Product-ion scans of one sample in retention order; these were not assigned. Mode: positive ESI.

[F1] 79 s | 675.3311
strong (>30%): 675.336
medium (5-30%): 140.079 152.057 188.104 197.131 203.097 229.122 230.088 233.090 235.105 241.129 242.115 253.120 264.102 271.134 284.182 300.088 325.051 333.036 338.080 339.175 343.164 357.176 358.182 438.688 444.157 446.273 454.238 461.203 495.669 521.096 528.280 529.264 547.308 566.171 619.266

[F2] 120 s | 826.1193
strong (>30%): 188.070 622.028
medium (5-30%): 189.077 205.097 623.033
weak (<5%): 144.080 146.061 160.077 206.101 498.240 540.003 621.933 624.033

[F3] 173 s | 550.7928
strong (>30%): 230.113
medium (5-30%): 116.071 136.076 155.082 183.149 213.088 217.134 231.117 235.145 245.127 252.134 263.138 337.221 338.226 365.219 399.208
weak (<5%): 86.097 115.088 120.081 133.061 236.148 246.134 261.123 264.144 326.211 331.199 342.180 360.192 361.196 366.222 371.209 439.202 464.289 496.252 507.256 512.291

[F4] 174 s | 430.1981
strong (>30%): 310.160 380.663 381.168 430.198
medium (5-30%): 84.045 86.095 270.135 296.163 310.665 316.141 330.137 365.676 371.653 372.160 393.110 423.186
weak (<5%): 120.079 215.142 257.133 260.140 261.128 271.153 287.161 309.131 317.140 325.155 357.178 362.652 380.188 381.663 407.197 407.694 425.187 428.222

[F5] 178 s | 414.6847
strong (>30%): 86.094 136.075 333.652 358.141 359.144 414.682
medium (5-30%): 97.065 120.082 183.102 183.145 193.033 205.103 233.014 237.092 237.123 239.115 270.124 297.096 308.097 310.851 311.220 316.189 324.165 325.155 326.099 339.307 353.139 358.783 361.666 384.142 385.675 392.673 395.157 409.168 410.164 411.199

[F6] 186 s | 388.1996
strong (>30%): 120.083 171.148 297.135 346.673 362.165 368.671
medium (5-30%): 86.095 126.053 166.087 177.102 197.124 199.141 200.147 217.134 265.953 267.091 282.080 300.096 320.149 334.158 337.165 345.670 352.133 360.164 361.661 369.170

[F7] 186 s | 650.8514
strong (>30%): 201.125 230.114 365.223
medium (5-30%): 84.043 120.081 129.102 130.106 133.062 136.075 147.079 155.084 172.111 173.128 197.166 213.091 215.135 231.116 233.136 235.109 244.130 245.128 261.125 268.160 286.180 300.194 337.225 344.696 400.217 440.251 494.230 513.283 562.298 575.803 594.323 603.285 609.344

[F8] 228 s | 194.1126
strong (>30%): 107.049 135.043
medium (5-30%): 108.056 112.939 116.930 125.071 132.958 134.032 135.089 139.884 140.953 166.107 170.963 176.148 177.034 194.114

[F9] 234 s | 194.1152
strong (>30%): 107.049 135.044
medium (5-30%): 79.056 80.992 82.983 84.961 98.061 98.972 99.007 105.072 114.950 117.952 123.039 131.004 136.045 137.085 150.972 155.969 156.016 158.926 158.996 162.976 169.018 194.112
weak (<5%): 118.056 125.068

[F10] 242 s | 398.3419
strong (>30%): 398.344
medium (5-30%): 115.962 131.004 149.009 161.093 188.961 225.985 226.955 260.962 261.946 268.906 282.081 282.907 287.947 288.988 291.081 300.046 303.850 307.877 309.948 311.942 316.869 316.934 316.992 330.031 373.116 376.206 376.876
weak (<5%): 80.949 258.965

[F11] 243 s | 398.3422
strong (>30%): 398.343
medium (5-30%): 110.074 125.042 131.001 131.031 133.967 141.066 149.011 149.059 191.120 192.948 206.968 211.061 216.900 224.938 229.049 234.844 240.854 242.925 248.920 251.153 280.879 281.943 283.015 306.937 336.008 362.945 370.855
weak (<5%): 249.075 316.852

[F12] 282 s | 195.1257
strong (>30%): 107.050 135.044
medium (5-30%): 84.959 91.057 94.018 95.084 98.975 120.082 125.997 126.021 135.121 136.120 137.085 141.136 148.078 154.943

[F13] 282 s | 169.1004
strong (>30%): 84.960
medium (5-30%): 91.052 98.045 119.033 121.986 122.084 141.105 142.105 149.017 153.024

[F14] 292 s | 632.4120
strong (>30%): 355.263 356.268 465.253
medium (5-30%): 337.254 373.274 374.279 431.278 447.243 448.242 466.256 483.262
weak (<5%): 147.117 213.164 241.196 245.154 247.169 261.186 273.188 319.244 338.258 357.271 375.283 410.253 410.761 419.265 419.762 428.267 429.230 432.283 437.275 467.262 484.269

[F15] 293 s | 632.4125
strong (>30%): 355.264
medium (5-30%): 356.266 373.276 431.277 447.242 465.254 466.257 483.265
weak (<5%): 159.117 245.151 247.170 259.168 261.185 319.246 337.254 338.263 357.270 374.277 401.253 410.256 410.762 419.263 428.265 428.770 429.230 432.282 448.247 449.284 467.260 484.269

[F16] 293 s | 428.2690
strong (>30%): 355.263
medium (5-30%): 356.267 373.277
weak (<5%): 101.061 121.102 133.101 147.117 159.117 173.134 181.121 193.122 199.148 201.166 209.133 211.150 213.165 214.170 221.150 227.143 227.179 241.192 245.153 247.168 254.200 255.209 259.169 261.183 299.202 319.248 337.253 357.269 374.281 377.247 393.211 411.227 412.228

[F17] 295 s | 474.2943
strong (>30%): 355.262 431.275 465.250 466.257
medium (5-30%): 159.119 161.135 245.155 254.199 337.255 356.269 373.277 410.256 432.283 447.240 449.251
weak (<5%): 91.057 130.049 135.114 213.160 216.114 224.127 261.187 319.246 418.251 419.256 419.765 424.059 428.776 433.296 434.287 435.256 437.228 438.255 449.287 466.211 467.253

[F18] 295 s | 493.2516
strong (>30%): 447.241 465.252 466.260
medium (5-30%): 82.945 303.223 357.171 402.705 420.227 420.713 429.237 430.233 431.276 432.279 448.255 449.273 453.254 456.250 456.750 469.232 483.258 485.277
weak (<5%): 75.060 121.098 149.131 162.063 183.103 183.149 188.111 245.082 356.271 397.058 413.216 421.250 426.226 429.734 486.270

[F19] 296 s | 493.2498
strong (>30%): 447.241 465.251
medium (5-30%): 80.946 166.943 172.907 202.986 240.001 262.137 291.132 313.146 385.965 393.214 411.221 413.258 429.238 430.238 431.283 437.257 439.348 447.112 447.739 448.249 456.251 458.246 466.252 469.238 483.252 483.291
weak (<5%): 77.018 159.116 164.925 234.955 310.881 389.257 432.270 454.776

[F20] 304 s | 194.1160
strong (>30%): 107.049 135.045
medium (5-30%): 101.939 108.053 109.992 118.909 119.051 136.049 147.965 188.921
weak (<5%): 108.078 116.961 132.960

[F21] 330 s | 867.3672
strong (>30%): 453.168
medium (5-30%): 88.039 106.967 193.049 213.084 260.932 262.958 284.161 303.080 322.889 428.210 449.825 453.984 454.169 471.218 473.885 483.002 522.152 528.854 531.194 642.680 665.748 672.736 684.119 702.953 758.959 773.027 806.414 829.381 852.954
weak (<5%): 441.934 468.491 686.337 724.140 744.997 807.090

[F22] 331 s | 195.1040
strong (>30%): 107.049 135.046
medium (5-30%): 95.047 98.058 99.003 108.052 109.100 118.919 124.123 130.999 131.976 136.050 136.098 149.047 159.080 169.135 174.058 174.975
weak (<5%): 123.152

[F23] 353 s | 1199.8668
strong (>30%): 415.282
medium (5-30%): 416.286 433.293 807.574 808.578
weak (<5%): 417.289 434.296 809.582

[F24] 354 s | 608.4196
strong (>30%): 357.279
medium (5-30%): 358.283 431.247 449.257 450.260 467.268 468.273
weak (<5%): 95.086 109.101 135.118 149.134 161.135 175.150 195.141 201.164 215.179 221.154 229.195 235.170 243.209 247.172 261.186 275.202 321.256 339.269 340.265 359.286 394.265 403.272 403.771 412.274 413.231 421.779 432.255 581.910 608.421

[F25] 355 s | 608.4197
strong (>30%): 357.280
medium (5-30%): 339.272 358.282 431.247 449.259 450.261 467.268
weak (<5%): 149.133 161.134 175.148 195.140 207.138 215.179 216.192 221.155 243.211 247.172 261.189 263.199 275.201 321.257 357.232 359.286 394.260 394.767 403.268 403.775 412.271 412.773 413.241 421.281 421.782 432.254 451.257 468.267 599.412

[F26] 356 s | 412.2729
strong (>30%): 357.278
medium (5-30%): 135.116 147.120 149.131 161.133 195.139 215.181 221.154 261.189 358.281 395.228
weak (<5%): 81.074 82.074 119.090 121.104 122.100 151.114 163.146 175.149 177.126 177.162 181.122 196.142 198.071 203.178 217.202 223.173 229.193 233.151 243.211 247.165 263.201 275.198 276.203 339.272 396.233

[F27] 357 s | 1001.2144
strong (>30%): 608.420 608.923
medium (5-30%): 357.278 609.423 609.923
weak (<5%): 243.182 339.269 358.288 375.270 375.307 412.272 421.286 533.895 581.413 599.411 599.911 600.909 607.033 608.517 608.581 609.551 610.430 610.902 611.314 723.355 785.599 804.577 823.545 824.559 825.034 825.545 932.488

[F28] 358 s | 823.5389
strong (>30%): 823.542
medium (5-30%): 415.284 431.257 437.268 449.261 618.885 627.392 627.895 628.899 661.315
weak (<5%): 158.965 358.282 397.251 400.317 411.168 432.264 433.234 434.190 437.202 438.273 455.256 468.282 495.228 545.160 549.237 575.229 601.373 627.831 628.382 629.408 632.878 652.227 671.060 712.100 739.161 809.549

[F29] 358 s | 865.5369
strong (>30%): 437.260 473.241 475.236
medium (5-30%): 80.948 149.014 227.089 284.956 357.288 415.292 416.282 438.269 451.167 454.226 474.246 476.249 492.244 502.225 507.235 563.134 571.315 579.199 592.947 636.357 657.274 665.304 672.168 688.862 728.956 783.035 812.944 839.261 855.446
weak (<5%): 369.176 469.266 825.558 827.540

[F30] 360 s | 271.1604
strong (>30%): 79.055 81.070 83.083 105.069 107.083 110.070 111.969 117.957 149.011 154.943 160.083 169.103 177.089 186.224 226.158 254.245 256.269

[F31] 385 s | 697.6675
strong (>30%): 360.324
medium (5-30%): 90.979 128.951 158.961 210.923 219.929 220.939 226.956 264.869 286.979 294.175 300.860 303.054 306.137 307.894 352.908 355.034 361.238 361.327 437.187 572.954 663.321
weak (<5%): 626.403 646.851

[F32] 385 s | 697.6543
strong (>30%): 128.954 360.325 361.327
medium (5-30%): 82.945 145.070 157.009 158.964 174.950 198.943 200.948 226.953 233.048 238.056 255.039 276.986 286.824 288.922 294.862 310.935 311.300 358.078 359.205 362.337 365.135 392.796 422.882 487.230 506.986 514.875 518.202 529.123 608.118 631.302 632.007 677.483 694.457

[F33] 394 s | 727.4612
strong (>30%): 727.460
medium (5-30%): 90.978 120.986 129.055 140.070 141.050 157.086 175.038 195.009 200.955 210.913 213.984 226.946 249.913 252.038 252.880 284.918 320.866 324.166 326.891 329.254 389.846 412.094 453.099 457.835 489.257 522.040 531.788 545.184 584.972 608.809 635.185 639.761 683.209 723.606 724.379

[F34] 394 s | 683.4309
strong (>30%): 683.440
medium (5-30%): 128.953 158.968 174.949 226.951 264.911 291.235 298.086 333.855 341.008 344.782 351.873 353.027 362.758 379.234 429.086 438.866 442.733 503.185 509.161 525.223 542.948 599.098 613.360 638.171
weak (<5%): 278.910 297.238 301.064 340.672 362.930 517.028 526.727

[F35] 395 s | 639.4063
strong (>30%): 639.410
medium (5-30%): 117.069 117.987 250.862 294.936
weak (<5%): 129.103 137.055 172.981 174.950 184.886 188.997 200.950 216.167 232.913 235.138 273.107 283.244 289.173 291.895 311.288 336.929 376.253 392.866 467.218 505.245 553.302 566.968 616.684 635.431 636.444

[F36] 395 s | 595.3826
strong (>30%): 184.890 595.382
medium (5-30%): 158.966 178.116 199.098 200.950 213.054 250.189 252.878 253.222 257.114 259.059 291.153 305.033 309.140 321.238 346.790 391.250 392.883 509.263 547.286 593.355
weak (<5%): 190.920

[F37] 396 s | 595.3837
strong (>30%): 595.383
medium (5-30%): 100.098 158.963 184.886 200.952 232.103 252.878 312.332 392.838 592.409 593.416
weak (<5%): 128.932 128.952 130.023 264.927 270.889 281.059 292.213 312.298 320.867 326.896 352.920 400.941 402.879 410.120 450.000 508.264 569.350 577.398 592.648 593.225

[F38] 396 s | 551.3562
strong (>30%): 551.357
medium (5-30%): 158.965 186.087 213.016 268.300 281.001 309.117 429.202 437.267 548.522
weak (<5%): 90.980 115.075 216.939 257.115 259.114 265.052 270.893 284.291 284.818 296.763 323.278 336.921 345.233 346.789 435.327 438.269 465.214 467.259 490.231 512.052 548.433 549.392

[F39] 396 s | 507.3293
strong (>30%): 507.328
medium (5-30%): 82.944 90.979 170.085 179.144 184.892 185.890 217.088 221.216 237.040 243.128 257.151 283.273 334.877 346.786 364.280 365.111 385.172 390.196 421.225 437.187 438.197 442.207 505.339
weak (<5%): 270.033

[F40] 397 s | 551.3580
strong (>30%): 551.357
medium (5-30%): 128.991 189.174 200.951 210.034 210.059 238.921 286.816 286.988 296.886 298.341 311.049 326.910 330.145 338.934 345.237 354.838 378.066 402.224 425.215 437.259 447.318 466.256 529.487 530.123 549.279 549.331
weak (<5%): 189.067 307.114 479.282 487.393 533.432

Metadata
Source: Gardnerella vaginalis
Mass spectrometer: maXis
Extract: methanol
Method: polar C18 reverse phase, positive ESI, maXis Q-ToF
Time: 72 h anaerobic incubation
Medium: reinforced clostridial medium with bile salts
Material: bacterial culture
Strain: Gardnerella vaginalis JCP8017B
Title: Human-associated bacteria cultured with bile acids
